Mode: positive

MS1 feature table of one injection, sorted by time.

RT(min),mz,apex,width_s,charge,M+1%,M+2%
14.19,335.255,3.5e1,7,-,-,-
14.19,640.419,3.4e1,5,-,-,-
14.20,529.387,1.4e2,13,-,-,-
14.20,646.403,9.1e1,5,-,-,-
14.20,836.439,8.6e1,7,-,-,-
14.20,299.199,7.9e1,12,-,-,-
14.20,789.507,5.7e1,6,-,-,-
14.20,316.197,4.4e1,5,-,-,-
14.20,898.427,4.2e1,5,-,-,-
14.20,359.226,3.8e1,7,-,-,-
14.21,649.410,1.3e2,19,-,-,-
14.21,744.475,1.2e2,22,-,-,-
14.21,391.275,5.6e1,2,-,-,-
14.21,690.413,4.1e1,8,-,-,-
14.21,145.957,3.8e1,5,-,-,-
14.21,652.406,3.8e1,10,-,-,-
14.22,365.245,7.8e1,11,-,-,-
14.22,409.267,5.5e1,8,-,-,-
14.22,987.603,4.9e1,9,-,-,-
14.22,662.418,4.6e1,4,-,-,-
14.22,419.704,4.6e1,14,-,-,-
14.22,580.392,3.5e1,5,-,-,-
14.22,395.255,5.9e1,10,-,-,-
14.22,263.236,4.5e1,10,-,-,-
14.22,807.943,4.4e1,10,-,-,-
14.22,842.544,4.1e1,6,-,-,-
14.22,828.543,3.7e1,4,-,-,-
14.23,881.428,1.2e2,16,1,52,-
14.23,399.256,9.0e1,6,-,-,-
14.23,613.404,7.8e1,8,-,-,-
14.23,798.529,6.9e1,7,-,-,-
14.23,752.499,6.2e1,3,-,-,-
14.23,911.001,5.3e1,5,-,-,-
14.23,563.385,4.4e1,7,-,-,-
14.23,871.384,4.1e1,9,-,-,-
14.23,902.493,3.9e1,3,-,-,-
14.23,316.201,3.9e1,5,-,-,-
14.23,407.256,3.6e1,5,-,-,-
14.24,840.542,1.1e2,12,-,-,-
14.24,315.193,4.9e1,13,-,-,-
